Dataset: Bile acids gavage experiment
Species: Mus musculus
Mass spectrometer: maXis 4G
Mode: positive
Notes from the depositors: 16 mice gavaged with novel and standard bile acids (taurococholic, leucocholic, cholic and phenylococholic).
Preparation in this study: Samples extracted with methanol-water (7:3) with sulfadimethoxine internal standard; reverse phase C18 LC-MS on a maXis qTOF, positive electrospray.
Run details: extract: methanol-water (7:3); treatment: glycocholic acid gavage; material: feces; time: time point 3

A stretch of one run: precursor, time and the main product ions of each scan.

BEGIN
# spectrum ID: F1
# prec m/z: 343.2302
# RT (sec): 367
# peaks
95.091/239
109.103/475
121.108/281
135.123/524
139.040/546
157.991/268
163.144/336
172.111/249
173.120/288
181.049/999
184.112/271
187.140/323
211.108/252
231.085/394
235.037/239
281.185/307
287.089/627
299.217/239
325.222/873
331.025/291
334.229/310
335.184/520
END

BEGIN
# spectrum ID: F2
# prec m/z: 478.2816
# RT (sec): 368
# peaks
133.111/30
137.064/29
149.101/132
158.096/53
159.119/43
188.042/30
191.104/42
203.140/38
236.198/41
241.094/26
271.186/112
272.190/36
306.279/999
307.280/247
353.203/40
413.228/27
431.246/71
432.242/41
435.186/29
435.240/26
449.257/54
467.264/31
END

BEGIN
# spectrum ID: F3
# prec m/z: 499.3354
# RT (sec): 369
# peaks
145.099/32
147.045/36
149.105/23
159.124/35
162.051/22
175.146/24
176.994/29
189.052/31
195.005/238
196.008/28
225.114/23
227.179/29
273.157/24
287.233/25
337.198/25
337.245/27
349.201/27
355.205/23
413.244/28
449.263/45
497.356/167
499.339/999
END

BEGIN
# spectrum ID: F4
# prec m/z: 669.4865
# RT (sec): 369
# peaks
97.110/36
121.100/52
143.111/37
145.098/32
147.048/32
148.006/32
209.071/49
248.180/36
264.150/32
279.238/40
279.930/32
299.257/54
337.227/71
342.673/34
355.259/46
357.270/51
371.221/47
433.287/33
449.251/35
500.356/35
622.039/74
669.493/999
END

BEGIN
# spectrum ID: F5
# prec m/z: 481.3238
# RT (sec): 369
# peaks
119.092/66
149.100/93
175.150/148
184.073/76
211.154/79
306.281/999
307.283/234
308.286/66
333.236/68
334.243/68
358.283/63
395.235/60
396.230/68
397.265/61
413.237/103
431.245/144
432.239/70
437.261/351
438.265/78
449.259/138
467.271/86
481.320/229
END

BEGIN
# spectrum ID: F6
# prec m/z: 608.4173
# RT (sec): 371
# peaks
339.265/42
357.277/999
358.281/244
359.283/45
412.273/38
431.244/20
449.255/77
450.257/22
467.266/61
468.270/22
608.418/53
END

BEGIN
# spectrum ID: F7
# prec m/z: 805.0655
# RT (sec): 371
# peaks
357.277/144
358.280/41
375.289/42
410.325/76
411.329/23
415.279/999
416.283/174
433.290/159
434.295/29
608.419/276
608.921/263
609.423/116
609.924/30
END

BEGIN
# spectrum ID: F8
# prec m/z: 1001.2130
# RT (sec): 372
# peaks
357.274/61
375.288/28
608.420/999
608.922/783
609.424/331
609.924/112
610.422/59
611.428/20
785.593/44
786.595/23
804.570/163
805.068/147
805.569/81
806.062/31
823.540/57
824.540/31
END

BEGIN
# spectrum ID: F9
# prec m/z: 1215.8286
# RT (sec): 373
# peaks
277.218/26
357.275/56
415.271/51
429.228/37
430.263/37
431.206/24
431.256/143
432.249/26
433.267/66
435.180/42
821.434/27
821.526/77
822.538/46
823.433/55
823.539/999
824.546/529
825.445/30
825.549/156
826.474/28
826.542/35
827.541/34
828.519/27
END

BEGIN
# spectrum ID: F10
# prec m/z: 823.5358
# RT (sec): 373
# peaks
357.281/208
358.285/76
413.261/99
415.285/143
416.281/76
417.331/97
429.212/108
429.255/194
430.228/141
430.255/138
431.216/171
431.255/501
432.267/89
433.219/90
433.266/80
434.291/111
481.325/129
515.250/87
627.397/126
820.512/96
821.518/243
823.537/999
END

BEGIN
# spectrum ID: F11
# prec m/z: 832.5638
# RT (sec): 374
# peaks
229.156/55
268.258/90
299.257/897
300.260/265
301.261/72
339.257/51
357.276/165
379.225/101
393.243/59
415.291/50
422.270/249
437.191/186
437.260/316
438.187/80
438.267/93
439.182/51
439.255/73
439.294/45
440.274/999
441.271/156
442.282/62
757.518/80
END

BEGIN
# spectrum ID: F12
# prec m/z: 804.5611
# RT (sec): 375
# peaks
357.278/62
358.281/20
408.307/42
409.312/23
410.323/30
413.264/999
414.267/249
415.279/372
416.284/61
433.291/64
END

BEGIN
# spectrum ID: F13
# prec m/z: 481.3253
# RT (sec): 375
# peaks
95.090/118
98.064/78
107.089/89
119.088/78
129.075/72
135.102/72
161.138/91
184.072/108
191.104/80
306.279/999
307.283/217
308.288/85
337.272/141
338.271/80
357.276/138
397.270/106
417.229/81
435.252/129
437.263/432
438.270/72
447.241/111
481.327/460
END

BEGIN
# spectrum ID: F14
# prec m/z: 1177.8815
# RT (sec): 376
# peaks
315.221/43
339.258/31
357.275/999
358.281/341
373.281/32
375.290/367
376.296/138
393.260/91
393.297/89
394.254/55
394.303/35
416.286/32
419.175/32
542.311/46
767.575/72
768.603/36
783.573/48
785.589/528
786.500/32
786.595/277
787.589/127
788.584/39
END

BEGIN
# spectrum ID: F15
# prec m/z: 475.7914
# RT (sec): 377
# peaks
104.103/121
135.121/102
147.119/116
151.078/97
184.075/857
189.123/119
240.100/718
280.143/188
306.277/999
307.283/107
337.202/516
337.269/251
338.203/99
357.274/109
413.230/156
415.278/288
431.241/428
447.247/131
449.255/841
467.267/646
473.195/109
473.315/98
END

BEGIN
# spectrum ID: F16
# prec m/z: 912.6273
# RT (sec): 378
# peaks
104.109/57
177.050/31
184.074/999
185.076/58
351.193/28
393.250/40
419.178/37
437.207/40
447.326/29
483.243/58
502.320/30
520.337/964
521.275/28
521.341/249
522.254/38
522.327/35
523.286/90
542.325/178
545.343/38
546.359/45
583.397/32
668.468/31
END

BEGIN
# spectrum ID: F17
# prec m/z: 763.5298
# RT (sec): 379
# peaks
391.242/298
392.246/70
393.258/999
394.261/195
395.267/34
END

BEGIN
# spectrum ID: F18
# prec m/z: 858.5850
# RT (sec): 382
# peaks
104.111/248
184.073/128
391.243/151
392.230/30
393.258/999
394.263/288
395.273/72
466.329/57
483.246/107
487.284/27
488.257/35
488.316/819
489.322/119
490.333/43
513.287/30
520.334/208
521.342/53
542.324/260
543.329/79
544.325/57
620.283/43
621.287/41
END

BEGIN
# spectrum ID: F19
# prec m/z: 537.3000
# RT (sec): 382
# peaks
86.102/54
104.111/999
105.114/56
125.004/43
184.074/361
216.977/115
240.099/135
254.995/57
319.196/68
337.203/249
337.274/174
338.209/75
364.023/41
443.187/42
455.185/58
473.199/318
474.202/58
483.240/43
502.257/74
502.327/290
503.332/115
537.300/46
END

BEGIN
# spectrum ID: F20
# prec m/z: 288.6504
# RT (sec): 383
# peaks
81.076/138
86.103/228
104.112/345
119.088/102
125.004/553
142.981/140
164.995/103
167.000/153
171.010/189
181.030/216
184.075/999
193.043/111
214.944/363
232.951/105
237.990/220
240.098/317
252.955/233
256.003/514
256.094/193
270.966/142
274.015/311
276.013/104
END

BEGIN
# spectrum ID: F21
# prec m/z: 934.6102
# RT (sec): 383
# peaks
104.111/133
483.247/123
484.248/28
520.339/31
542.319/999
543.323/257
544.327/40
END

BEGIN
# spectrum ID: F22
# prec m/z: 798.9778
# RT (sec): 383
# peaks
104.112/999
105.110/40
106.119/42
112.081/37
184.057/50
203.181/36
357.269/103
386.338/38
391.241/91
429.196/39
481.331/36
483.247/98
483.321/44
520.341/218
521.346/87
542.316/603
543.323/347
626.265/41
754.252/33
796.459/47
797.475/92
798.981/110
END

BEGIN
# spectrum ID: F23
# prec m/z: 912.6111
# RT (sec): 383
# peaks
104.111/254
184.074/121
483.246/164
484.251/38
502.326/42
520.337/999
521.341/260
522.343/46
542.319/753
543.322/213
544.325/62
END

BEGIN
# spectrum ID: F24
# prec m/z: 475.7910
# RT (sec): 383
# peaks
104.110/334
175.122/72
175.143/75
184.076/999
240.097/538
263.234/84
280.151/365
306.278/363
314.064/120
337.197/156
337.274/354
413.232/124
414.254/84
431.249/226
432.244/66
447.241/188
449.259/493
450.256/176
465.252/71
467.268/187
473.194/246
475.795/113
END

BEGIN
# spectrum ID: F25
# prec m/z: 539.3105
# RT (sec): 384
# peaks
86.102/35
104.110/494
105.113/22
146.984/74
184.075/28
337.270/35
473.194/53
483.244/999
484.245/65
502.254/24
502.320/51
537.298/30
539.315/31
END

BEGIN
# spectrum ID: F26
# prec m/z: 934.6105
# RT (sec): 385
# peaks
104.111/169
105.073/33
105.115/43
184.077/28
191.072/28
353.243/26
483.244/96
484.242/47
520.339/80
521.340/28
541.239/25
542.218/31
542.317/999
543.321/319
544.317/111
558.305/26
560.370/55
561.381/31
563.350/28
679.500/26
842.901/26
932.473/26
END

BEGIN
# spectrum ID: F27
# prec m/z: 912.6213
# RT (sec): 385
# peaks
97.069/26
104.109/171
155.086/34
184.076/134
229.042/27
309.052/24
327.088/26
357.266/24
369.134/25
385.216/24
473.203/24
483.248/53
498.302/31
502.333/35
503.331/33
520.336/999
521.340/282
522.314/29
522.344/81
542.323/164
543.326/151
544.308/27
END

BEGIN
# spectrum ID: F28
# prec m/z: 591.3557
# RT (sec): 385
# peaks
104.109/54
116.069/106
131.073/30
180.103/61
188.142/597
189.146/85
222.125/761
223.124/119
229.154/105
303.159/32
313.263/60
318.184/30
335.204/999
336.212/216
337.201/44
343.154/30
363.199/364
364.196/119
414.262/30
431.233/31
476.278/30
477.287/45
END

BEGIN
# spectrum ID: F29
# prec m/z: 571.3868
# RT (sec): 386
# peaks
104.090/59
117.078/73
146.101/57
148.005/74
168.172/163
169.183/72
175.083/64
184.061/103
184.083/93
202.159/864
203.161/66
228.037/63
230.151/73
239.235/78
313.278/312
315.238/999
316.247/294
343.236/257
355.221/69
355.255/156
357.271/72
569.328/75
END

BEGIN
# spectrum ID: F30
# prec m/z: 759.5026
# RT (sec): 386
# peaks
124.136/27
218.082/23
245.146/24
254.095/23
275.206/26
279.251/30
349.144/35
351.252/24
354.253/24
365.199/22
367.228/25
369.273/24
383.330/26
391.240/999
392.240/195
393.248/159
462.330/23
508.317/22
562.291/28
602.437/25
605.537/22
646.369/26
END

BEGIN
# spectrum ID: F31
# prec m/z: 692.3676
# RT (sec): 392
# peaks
95.090/31
104.108/68
137.097/30
172.951/30
184.076/38
189.132/56
196.138/29
234.137/37
258.143/33
276.146/28
283.110/30
305.017/29
335.182/30
363.214/49
391.241/47
392.255/46
431.772/29
437.197/30
521.363/31
579.309/56
668.243/34
692.371/999
END

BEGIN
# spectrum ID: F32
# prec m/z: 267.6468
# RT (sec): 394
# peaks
86.099/57
104.111/307
105.113/81
112.996/117
125.002/188
131.003/132
136.932/88
149.012/61
154.941/74
162.942/59
163.016/63
167.021/65
172.953/201
180.955/83
184.072/999
190.960/271
198.964/136
210.965/66
216.975/521
228.979/157
238.911/52
258.033/55
END

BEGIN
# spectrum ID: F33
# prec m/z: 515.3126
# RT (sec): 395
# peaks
86.099/22
104.111/497
105.114/22
146.983/56
313.271/86
459.243/999
460.246/68
478.324/61
515.312/45
END

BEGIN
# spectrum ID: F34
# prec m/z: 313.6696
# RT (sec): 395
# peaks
104.109/367
107.089/98
109.096/101
112.993/78
123.116/95
125.004/97
131.005/292
136.929/75
149.015/146
154.945/102
163.020/78
167.025/74
180.958/106
184.072/999
190.960/101
207.986/81
210.965/100
216.978/152
228.977/141
258.045/76
262.036/72
274.011/72
END

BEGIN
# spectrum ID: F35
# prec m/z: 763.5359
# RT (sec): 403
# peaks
391.232/80
392.231/23
392.263/31
393.248/999
394.240/207
394.275/117
395.160/24
395.239/49
395.282/49
END

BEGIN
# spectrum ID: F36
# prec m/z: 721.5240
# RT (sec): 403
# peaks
86.099/104
120.083/74
125.144/77
137.024/67
137.085/67
177.057/148
349.213/97
351.249/999
352.242/222
353.231/94
391.243/79
393.159/79
393.245/684
393.277/612
394.214/121
394.262/325
395.236/84
528.329/83
545.367/114
606.306/70
718.459/84
719.412/89
END

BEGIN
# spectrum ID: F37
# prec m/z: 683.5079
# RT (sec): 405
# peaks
104.109/33
105.111/18
116.990/19
123.051/21
178.059/17
184.065/31
214.149/30
228.024/24
279.227/19
297.224/21
348.169/18
351.257/26
363.198/23
393.259/18
401.280/18
522.320/23
544.333/26
568.328/18
595.347/18
680.456/19
681.475/19
683.509/999
END

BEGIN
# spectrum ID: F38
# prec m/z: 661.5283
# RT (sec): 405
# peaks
97.110/67
104.105/67
109.103/126
123.123/71
137.131/98
149.126/48
153.120/52
161.131/94
173.124/53
179.140/78
187.130/52
209.154/81
243.194/105
261.217/274
279.225/999
280.234/224
295.209/50
297.241/189
329.259/88
449.244/56
460.370/49
520.223/48
END

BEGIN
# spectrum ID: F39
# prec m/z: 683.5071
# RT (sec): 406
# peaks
111.127/366
125.094/384
163.077/384
173.096/339
179.081/339
196.128/410
223.158/446
267.113/424
279.221/544
280.225/469
287.998/370
311.153/402
353.192/352
355.196/557
356.178/526
359.167/375
393.259/999
399.217/402
425.206/602
426.169/424
522.349/500
568.316/473
END

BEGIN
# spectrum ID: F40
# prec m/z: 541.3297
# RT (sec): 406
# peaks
104.110/253
121.096/23
146.980/60
148.052/27
184.073/39
339.279/37
475.215/23
480.479/55
483.240/54
484.224/29
485.249/616
486.257/70
504.333/29
522.335/25
539.302/999
END

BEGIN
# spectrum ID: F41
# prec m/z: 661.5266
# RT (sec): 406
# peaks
104.116/44
109.106/149
135.117/50
137.135/70
145.103/65
149.136/56
155.108/92
161.133/43
165.129/53
173.124/65
179.143/73
187.153/48
209.153/79
223.165/57
243.204/117
261.218/204
277.216/46
279.161/50
279.228/999
280.229/195
297.232/155
393.257/108
END

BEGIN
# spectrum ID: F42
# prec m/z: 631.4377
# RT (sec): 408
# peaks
95.091/47
123.100/43
192.139/47
267.113/64
317.168/218
317.236/88
318.186/48
335.180/999
336.144/53
336.185/134
337.187/50
337.228/79
347.211/44
353.193/771
354.196/155
393.165/50
502.247/63
537.205/51
595.426/45
596.379/44
612.388/43
629.384/49
END

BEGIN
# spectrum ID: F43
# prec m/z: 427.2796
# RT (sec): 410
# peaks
93.038/78
107.085/84
137.064/65
149.010/57
149.102/99
155.012/70
159.125/67
173.137/87
184.070/113
228.979/75
235.008/63
242.931/61
246.077/66
269.087/63
308.915/62
311.187/180
317.217/65
329.199/119
331.161/69
334.107/61
347.214/64
427.279/999
END

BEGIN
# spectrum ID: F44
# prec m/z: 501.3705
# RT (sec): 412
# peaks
93.076/467
119.980/524
124.100/712
131.006/532
148.982/491
177.060/549
184.080/819
191.198/500
195.000/704
201.152/549
221.228/540
241.195/573
313.273/679
314.268/475
317.011/647
324.010/622
327.130/565
340.114/540
374.244/500
403.314/491
457.292/737
499.374/999
END

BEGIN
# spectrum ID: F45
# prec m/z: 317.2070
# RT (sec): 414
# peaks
81.006/398
81.077/586
83.092/512
91.059/929
95.091/765
105.075/751
107.090/626
109.107/751
110.977/572
119.067/388
119.092/999
123.016/403
128.988/646
133.102/597
146.998/442
161.136/373
165.006/547
167.028/388
189.043/412
201.077/462
253.114/512
257.112/492
END

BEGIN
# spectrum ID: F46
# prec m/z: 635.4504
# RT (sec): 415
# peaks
337.203/687
338.206/123
339.193/44
355.215/999
356.220/156
357.212/28
END

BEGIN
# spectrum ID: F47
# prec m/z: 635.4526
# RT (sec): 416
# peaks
133.067/31
138.127/39
164.074/35
211.130/31
251.181/34
279.161/31
299.127/34
325.205/38
326.135/34
337.103/32
337.124/39
337.203/588
338.209/176
339.192/45
341.104/31
349.160/38
352.187/36
352.241/31
353.191/72
355.162/67
355.211/999
356.216/182
END

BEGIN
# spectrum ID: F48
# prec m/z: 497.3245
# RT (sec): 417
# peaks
86.100/98
97.031/41
125.006/45
131.074/43
135.115/63
162.102/42
184.076/508
187.147/38
189.008/40
201.993/42
211.013/40
225.183/40
249.186/46
250.223/40
309.299/41
331.201/64
358.279/42
467.268/47
468.501/41
495.304/67
495.356/43
497.319/999
END

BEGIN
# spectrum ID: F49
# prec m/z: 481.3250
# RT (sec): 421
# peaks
95.083/704
119.078/584
127.059/443
135.109/386
145.097/465
163.138/392
184.063/460
187.031/999
189.006/392
205.123/448
206.196/409
208.059/431
225.141/414
227.218/437
228.955/409
233.149/545
297.267/454
308.261/528
317.216/579
320.176/414
325.150/471
382.213/392
END

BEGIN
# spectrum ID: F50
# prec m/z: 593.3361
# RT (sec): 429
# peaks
124.086/44
138.113/44
159.102/53
165.115/43
180.106/667
181.110/55
252.125/46
269.138/46
283.015/54
289.157/47
299.176/46
301.167/999
302.162/186
311.163/45
343.141/51
368.167/44
371.206/45
415.277/46
442.240/54
503.198/44
514.233/44
551.208/44
END

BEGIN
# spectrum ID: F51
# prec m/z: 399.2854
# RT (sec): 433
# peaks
95.089/390
107.089/314
121.106/329
135.119/327
147.117/281
149.135/999
151.112/215
161.135/263
163.149/420
177.164/301
187.151/275
189.165/205
195.138/452
203.176/240
209.156/310
213.165/226
249.181/383
263.201/282
323.270/706
341.278/382
359.289/908
360.303/300
END

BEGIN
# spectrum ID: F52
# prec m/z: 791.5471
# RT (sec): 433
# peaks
109.104/58
113.097/41
139.117/41
177.169/64
359.290/71
360.277/58
392.248/38
397.248/59
399.288/68
415.247/196
416.250/38
416.284/44
419.184/40
433.259/358
434.218/81
434.257/125
451.196/202
451.275/999
452.282/300
453.267/40
464.302/62
510.278/43
END

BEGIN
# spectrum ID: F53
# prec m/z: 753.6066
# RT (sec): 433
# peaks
135.117/49
149.133/141
163.147/89
169.120/41
177.167/58
181.119/45
189.161/54
191.180/91
195.136/88
209.150/41
217.195/66
223.166/57
237.181/70
245.222/62
249.184/62
263.197/96
323.269/91
341.277/216
342.282/49
359.288/999
360.290/210
361.299/43
END

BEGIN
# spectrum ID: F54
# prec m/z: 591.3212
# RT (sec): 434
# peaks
124.075/35
180.100/523
181.103/90
299.137/51
300.138/43
301.150/999
302.153/269
303.164/155
466.224/87
467.231/39
END

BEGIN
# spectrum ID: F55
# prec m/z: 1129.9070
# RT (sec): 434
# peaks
137.104/30
183.134/29
195.135/30
209.153/43
223.161/27
277.224/23
341.288/114
342.287/23
357.298/24
359.227/25
359.292/999
360.299/247
375.214/35
395.114/25
400.284/23
516.296/24
645.324/26
735.564/29
753.595/82
754.590/33
1059.582/27
1068.955/30
END

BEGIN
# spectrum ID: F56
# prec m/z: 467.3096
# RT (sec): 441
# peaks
101.030/17
113.989/17
126.093/17
131.005/20
149.093/19
151.074/20
152.073/18
175.152/19
176.119/18
177.058/18
194.125/47
209.078/20
227.098/18
294.313/64
295.162/25
303.150/17
317.187/27
317.245/378
318.245/134
319.259/29
419.241/24
467.309/999
END

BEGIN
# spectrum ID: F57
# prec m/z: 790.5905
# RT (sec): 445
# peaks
89.062/53
123.118/30
147.107/38
150.985/47
177.105/42
184.076/30
317.181/77
335.191/34
346.275/95
347.226/32
375.235/50
391.218/63
421.142/32
422.132/44
437.210/42
465.305/49
466.308/112
467.229/31
467.310/999
468.315/224
469.330/92
788.512/31
END

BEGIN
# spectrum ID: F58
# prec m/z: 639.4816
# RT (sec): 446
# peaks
147.101/47
220.944/28
301.115/30
321.203/65
324.292/35
331.223/30
335.252/28
337.207/31
339.218/424
340.221/142
341.210/66
342.209/39
346.273/53
353.204/33
355.215/60
355.240/40
357.228/999
358.231/213
359.233/31
375.242/658
376.243/76
639.484/248
END

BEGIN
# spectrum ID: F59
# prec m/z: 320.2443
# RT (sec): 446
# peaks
81.077/323
91.058/318
95.091/521
97.107/999
98.109/300
107.089/716
111.119/521
123.116/327
125.100/305
131.089/287
135.121/999
137.138/667
139.119/632
149.142/521
165.168/407
177.164/725
191.182/619
209.196/305
235.125/331
247.237/663
248.244/323
265.253/999
END

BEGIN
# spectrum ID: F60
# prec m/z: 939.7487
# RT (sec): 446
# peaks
175.152/43
226.114/44
299.147/43
341.199/45
357.231/108
358.231/54
375.239/63
375.261/98
383.219/44
467.301/58
481.195/43
523.283/40
526.260/78
542.267/44
620.711/43
636.441/41
637.482/43
639.405/48
639.490/999
640.486/464
641.493/65
860.387/45
END

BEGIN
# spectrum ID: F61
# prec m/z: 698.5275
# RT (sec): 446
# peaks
133.089/41
177.066/23
182.102/24
260.096/24
283.193/21
323.250/29
337.272/21
338.732/23
345.201/22
345.233/63
346.269/999
347.216/233
347.272/196
348.131/21
348.213/27
355.216/25
357.219/22
375.247/434
376.252/69
639.500/23
695.523/21
696.305/30
END

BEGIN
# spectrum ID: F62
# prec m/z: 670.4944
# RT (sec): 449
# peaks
133.091/92
137.060/50
177.116/83
179.146/73
181.158/49
187.151/47
204.137/65
258.139/59
345.238/51
346.271/999
347.133/53
347.217/328
347.275/185
348.210/85
348.272/83
394.095/51
464.952/54
505.766/52
535.202/52
579.218/50
600.171/58
668.438/81
END

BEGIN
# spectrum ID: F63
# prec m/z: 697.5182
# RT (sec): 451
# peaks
118.095/18
135.007/33
147.106/19
153.093/18
161.122/17
175.035/17
175.113/30
189.115/29
209.072/21
236.053/16
239.077/20
277.197/17
286.157/24
288.888/17
335.178/18
344.228/18
346.279/37
373.274/21
377.252/23
488.342/17
538.576/18
697.523/999
END
